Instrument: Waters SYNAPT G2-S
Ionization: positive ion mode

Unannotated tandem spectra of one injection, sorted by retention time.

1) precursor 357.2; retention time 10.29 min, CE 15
72.9 145
89.0 125
95.1 125
119.0 667
135.1 246
138.0 114
146.0 120
166.2 131
179.0 999
195.0 237
197.1 298
220.1 162
257.9 120
338.0 128

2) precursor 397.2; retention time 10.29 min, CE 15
119.0 498
153.0 197
179.0 718
195.0 554
197.1 181
199.2 192
219.1 182
339.2 180
376.1 238
378.3 177
381.3 216
381.3 737
382.3 178
397.2 999

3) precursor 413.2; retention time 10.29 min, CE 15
142.1 690
179.0 650
188.0 585
215.9 999
239.4 942
246.1 650
261.1 503
327.1 755
341.6 503
380.3 512
384.8 495
395.3 520
398.3 599
401.2 528

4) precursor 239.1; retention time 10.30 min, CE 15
95.1 453
135.0 496
147.1 677
156.1 532
179.0 513
180.0 486
181.1 480
195.0 447
197.0 638
197.1 920
198.0 453
199.0 480
211.1 999
239.3 756

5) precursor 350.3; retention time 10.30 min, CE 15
59.0 173
87.1 999
88.1 63
89.0 102
115.1 303
115.1 869
116.1 72
117.1 94
133.1 103
143.1 357
144.1 80
171.1 624
350.3 149
350.3 100

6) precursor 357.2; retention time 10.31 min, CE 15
105.1 142
119.0 270
120.0 155
121.0 630
121.1 153
179.0 195
179.0 999
180.0 158
193.1 283
195.0 378
197.1 453
244.3 155
273.1 156
317.2 151

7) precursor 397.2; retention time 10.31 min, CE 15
119.0 215
121.0 98
179.0 271
180.1 92
195.0 285
195.0 115
197.1 215
237.1 82
238.1 82
241.1 111
381.3 432
382.3 79
383.3 128
397.2 999

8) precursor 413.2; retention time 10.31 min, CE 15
59.6 670
119.1 467
147.1 453
196.1 638
197.1 447
199.1 388
216.1 427
235.1 552
255.0 427
255.1 453
293.1 999
294.1 657
308.9 434
337.3 710

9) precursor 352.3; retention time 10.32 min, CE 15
62.0 393
87.1 999
88.0 334
89.1 489
90.1 445
115.1 544
115.1 770
116.1 917
143.1 357
162.0 472
164.9 341
195.0 350
195.0 357
352.3 525

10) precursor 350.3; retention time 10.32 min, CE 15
59.0 114
87.0 60
87.1 900
89.0 138
91.0 96
115.1 300
115.1 999
116.1 122
117.1 64
133.1 62
143.1 226
171.1 535
172.1 123
350.3 154

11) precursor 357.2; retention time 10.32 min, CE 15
123.1 88
125.1 105
147.1 106
147.1 103
154.1 89
179.1 999
181.1 148
195.0 473
197.1 139
198.1 218
237.2 120
279.2 97
284.4 126
341.2 102

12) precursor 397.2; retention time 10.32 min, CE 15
75.0 93
119.0 155
179.0 817
195.0 450
196.0 130
197.1 91
237.1 104
304.9 130
378.3 146
381.3 301
382.3 143
397.1 107
397.2 999
397.3 192

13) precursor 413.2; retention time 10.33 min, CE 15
137.1 794
149.1 747
156.0 859
169.1 570
171.6 878
238.1 915
249.1 607
299.2 625
312.1 924
327.2 915
329.1 672
413.2 999
413.2 603
413.3 710

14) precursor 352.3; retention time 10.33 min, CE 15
59.0 236
60.0 218
87.1 561
88.1 396
88.1 224
115.1 247
115.1 999
143.1 330
144.1 288
171.1 189
187.0 234
251.2 222
314.1 189
352.3 217

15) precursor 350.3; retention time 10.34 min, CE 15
59.0 101
63.0 61
87.0 76
87.1 982
88.1 116
89.0 73
91.0 47
115.1 420
115.1 999
116.1 145
143.1 346
171.1 653
218.2 60
350.3 184

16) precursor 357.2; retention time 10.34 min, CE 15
75.0 266
121.0 215
135.1 281
179.0 999
180.0 258
183.0 256
195.0 612
197.0 183
197.1 199
222.4 369
237.1 238
255.1 220
276.9 226
323.7 199

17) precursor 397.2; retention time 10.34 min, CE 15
119.0 588
155.1 109
157.4 114
177.4 149
179.0 849
180.1 94
193.1 97
195.0 599
197.1 216
237.1 183
239.1 180
255.1 108
381.3 928
397.2 999

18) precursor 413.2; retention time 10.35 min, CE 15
115.0 526
169.0 527
175.0 681
195.0 589
196.0 921
222.9 999
267.2 790
278.2 829
284.2 488
293.1 697
314.3 565
331.0 488
339.2 503
413.2 651

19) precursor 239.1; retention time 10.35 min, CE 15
91.1 348
105.1 460
137.1 434
166.5 401
169.1 447
171.1 999
179.0 723
193.3 381
194.0 579
195.1 664
197.1 611
211.1 619
221.1 651
226.1 807

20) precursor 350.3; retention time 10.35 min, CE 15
59.0 145
87.0 78
87.1 999
89.0 159
115.1 288
115.1 932
116.1 156
117.1 57
143.1 440
144.1 90
171.1 620
172.1 94
218.2 70
350.3 275

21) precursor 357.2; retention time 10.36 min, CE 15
119.0 156
119.0 170
121.0 139
122.0 135
126.1 175
135.1 188
151.1 126
166.6 138
179.0 999
180.0 118
193.1 155
195.0 545
255.1 126
319.1 144

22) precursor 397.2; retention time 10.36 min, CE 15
137.0 85
169.1 106
179.0 276
180.0 81
180.1 93
195.0 82
195.0 88
237.1 129
250.3 85
251.0 89
255.1 121
381.3 238
397.2 999
397.3 77

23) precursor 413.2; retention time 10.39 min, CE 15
120.0 343
158.0 298
167.2 280
179.0 999
197.1 384
240.2 414
255.1 257
261.1 373
305.9 254
310.3 336
332.0 328
373.2 259
381.3 246
395.4 291

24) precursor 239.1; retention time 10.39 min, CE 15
91.1 393
125.0 250
152.1 250
153.1 261
162.1 224
164.0 431
164.1 210
167.1 221
179.0 362
193.0 290
193.2 300
194.1 395
211.1 999
226.1 691

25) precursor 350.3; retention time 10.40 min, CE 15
59.0 153
87.0 65
87.1 699
88.1 79
89.0 82
91.0 88
115.1 326
115.1 999
116.1 166
117.1 60
143.1 312
171.1 680
172.1 126
350.3 192

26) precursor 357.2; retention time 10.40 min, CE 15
119.0 461
121.0 528
137.0 434
141.0 438
179.0 982
180.1 435
195.0 999
219.1 555
225.1 325
238.1 351
268.5 335
305.1 299
319.0 309
322.5 373

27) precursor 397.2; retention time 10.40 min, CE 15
83.4 90
119.0 238
137.0 125
179.0 753
195.0 455
197.0 73
197.1 111
211.1 87
219.1 155
221.1 67
237.1 72
381.3 733
382.3 261
397.2 999

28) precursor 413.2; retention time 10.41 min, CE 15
91.1 413
146.0 528
155.1 288
161.1 346
179.1 420
185.0 341
202.9 408
204.0 274
237.1 288
255.1 288
259.8 456
293.1 461
380.3 999
413.4 336

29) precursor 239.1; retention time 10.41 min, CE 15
107.0 284
115.1 370
121.0 274
125.0 406
129.1 396
135.1 309
140.1 350
153.0 396
161.0 274
168.1 593
196.2 649
197.0 599
211.1 999
226.1 406

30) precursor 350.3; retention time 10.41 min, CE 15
59.0 209
87.0 116
87.1 715
89.0 73
91.0 55
115.1 257
115.1 999
116.1 88
117.1 44
143.1 289
144.1 58
171.1 494
172.1 83
350.3 174

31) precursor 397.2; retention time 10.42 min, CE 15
97.1 135
119.0 282
121.0 219
155.0 162
179.0 622
181.0 131
195.0 539
221.1 158
240.1 128
378.3 181
381.3 393
382.3 175
382.3 317
397.2 999

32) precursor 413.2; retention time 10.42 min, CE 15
98.0 387
159.1 598
175.0 999
179.1 732
271.1 486
273.2 416
293.1 392
301.8 544
303.0 439
325.7 457
372.3 363
388.3 363
413.2 471
413.3 428

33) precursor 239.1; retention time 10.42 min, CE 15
115.0 999
119.1 364
123.1 413
135.1 314
141.1 537
152.1 635
166.9 308
170.9 308
195.0 715
197.1 333
205.3 611
211.1 596
225.1 746
226.1 808

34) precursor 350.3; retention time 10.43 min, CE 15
59.0 84
61.0 50
87.1 765
88.1 97
89.0 107
91.0 57
115.1 275
115.1 999
116.1 60
143.1 308
144.1 43
171.1 364
189.1 41
350.3 212

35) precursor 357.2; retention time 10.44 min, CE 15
67.2 146
107.1 141
115.0 136
119.0 125
119.0 175
179.0 999
180.1 225
195.0 323
219.9 133
256.7 140
295.7 164
316.1 135
318.0 146
350.4 149

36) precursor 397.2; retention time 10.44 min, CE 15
107.1 87
119.0 270
137.0 108
159.1 102
179.0 622
180.0 81
195.0 454
237.1 99
309.0 86
378.3 141
381.3 677
382.3 124
383.3 251
397.2 999

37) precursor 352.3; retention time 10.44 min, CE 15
61.0 390
87.1 999
88.1 277
89.0 191
115.1 300
115.1 678
116.1 223
117.1 232
117.1 721
171.1 401
173.1 297
197.0 184
239.9 257
277.6 215

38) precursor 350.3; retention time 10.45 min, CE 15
59.0 126
87.0 110
87.1 929
88.1 81
89.0 71
89.1 40
115.1 410
115.1 999
116.1 47
116.1 93
143.1 393
171.1 506
172.1 62
350.3 291

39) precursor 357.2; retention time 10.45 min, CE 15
88.0 255
97.1 189
119.0 272
137.0 255
149.4 385
158.1 194
179.0 999
193.1 290
195.0 631
195.0 306
197.1 217
317.0 327
319.1 233
325.2 336

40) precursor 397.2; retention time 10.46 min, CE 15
119.0 263
119.1 160
121.0 369
137.0 220
169.1 245
179.0 597
180.0 390
195.0 377
195.0 187
197.1 315
237.1 202
381.3 770
382.3 176
397.2 999

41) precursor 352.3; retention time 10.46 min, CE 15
87.1 999
89.1 431
110.1 202
115.1 233
115.1 971
116.1 253
116.1 205
117.1 301
143.1 288
162.0 192
171.1 212
172.1 334
209.2 261
259.0 169

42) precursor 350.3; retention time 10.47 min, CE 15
59.0 187
87.0 88
87.1 899
88.1 68
88.1 64
89.0 134
91.0 85
115.1 396
115.1 999
116.1 63
117.1 63
143.1 318
171.1 511
350.3 218

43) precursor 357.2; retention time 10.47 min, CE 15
121.0 269
135.1 320
145.1 143
156.0 133
179.0 999
195.0 426
196.0 252
197.1 264
197.1 159
198.0 182
204.6 161
256.1 218
316.3 161
319.0 173

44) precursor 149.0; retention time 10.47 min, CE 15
67.1 204
96.1 272
101.6 261
111.1 193
121.0 999
121.2 182
123.1 397
135.0 108
135.3 233
145.8 85
149.0 624
149.4 91

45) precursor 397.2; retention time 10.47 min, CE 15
119.0 240
119.1 94
123.0 103
137.0 186
169.1 124
179.0 768
195.0 186
195.0 482
196.0 93
197.1 431
219.1 197
255.1 206
381.3 755
397.2 999

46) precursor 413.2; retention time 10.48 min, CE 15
91.1 417
153.0 688
156.6 390
161.0 404
176.0 999
217.1 404
235.1 430
254.1 450
286.1 390
290.0 596
300.4 390
313.2 496
362.1 430
413.4 668

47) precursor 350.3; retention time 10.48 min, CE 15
59.0 155
87.0 136
87.1 956
88.1 64
89.0 162
115.1 350
115.1 999
116.1 143
117.1 68
143.1 362
144.1 50
171.1 483
172.1 48
350.3 298

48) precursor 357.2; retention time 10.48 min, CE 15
75.0 138
119.0 253
131.3 160
154.1 134
179.0 999
180.0 118
195.0 215
195.0 424
225.1 159
237.1 171
240.1 103
255.4 134
256.1 230
313.1 107

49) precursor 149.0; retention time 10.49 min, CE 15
87.1 176
93.4 185
94.0 529
121.0 720
121.0 287
133.0 999
134.1 764
135.0 260

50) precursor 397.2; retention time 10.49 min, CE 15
119.0 150
119.1 94
137.0 144
179.0 634
181.0 101
195.0 425
198.0 98
237.1 85
237.1 76
239.1 79
255.1 138
381.3 486
382.3 89
397.2 999

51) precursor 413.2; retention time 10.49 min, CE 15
117.1 654
146.1 999
167.1 477
180.1 937
182.0 672
199.2 513
253.1 557
297.3 557
305.0 601
324.9 583
336.2 539
369.6 601
371.2 495
413.2 858

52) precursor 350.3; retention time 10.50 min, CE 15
59.0 141
87.0 78
87.1 758
88.1 64
89.0 137
115.1 345
115.1 999
116.1 71
117.1 50
143.1 269
144.1 90
171.1 559
172.1 55
350.3 124

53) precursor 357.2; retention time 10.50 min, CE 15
119.0 452
121.0 163
159.1 222
179.0 999
179.1 478
180.1 159
195.0 200
195.0 326
198.1 233
219.1 429
255.1 252
276.8 205
297.3 159
313.1 189

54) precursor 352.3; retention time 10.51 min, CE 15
59.0 366
87.1 999
89.1 445
106.1 189
108.1 202
115.0 184
115.1 196
115.1 974
116.1 513
117.1 261
145.1 157
172.1 168
173.1 208
198.2 167

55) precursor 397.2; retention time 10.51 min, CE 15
117.1 68
119.0 167
121.0 83
137.0 105
169.1 94
179.0 679
180.1 142
195.0 270
195.1 68
221.1 182
237.1 136
255.1 120
381.3 654
397.2 999

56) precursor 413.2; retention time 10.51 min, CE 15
67.4 999
103.0 467
111.8 293
119.0 385
159.1 277
179.1 445
201.0 478
237.1 456
239.1 369
250.1 293
281.1 348
293.1 792
384.3 315
394.3 364

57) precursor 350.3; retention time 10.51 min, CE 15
59.0 147
87.0 55
87.1 874
89.0 94
89.1 43
91.0 74
115.1 281
115.1 999
116.1 154
143.1 259
171.1 610
172.1 88
350.3 107
350.3 146

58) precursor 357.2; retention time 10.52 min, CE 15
91.1 165
121.0 239
137.0 185
161.0 286
179.0 999
180.0 346
189.1 173
195.0 632
196.0 268
211.1 185
219.1 157
221.1 180
235.2 178
357.2 173

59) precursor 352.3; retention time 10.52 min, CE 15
87.1 386
87.1 464
88.1 568
89.1 400
115.1 999
116.1 347
117.1 361
133.1 249
144.1 321
144.1 239
145.1 274
171.1 361
309.0 253
334.3 245

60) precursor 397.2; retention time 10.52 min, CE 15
119.0 337
121.0 246
156.1 156
179.0 999
195.0 535
197.1 303
213.1 124
219.1 161
237.1 411
255.1 279
359.2 152
378.3 187
381.3 611
397.2 940
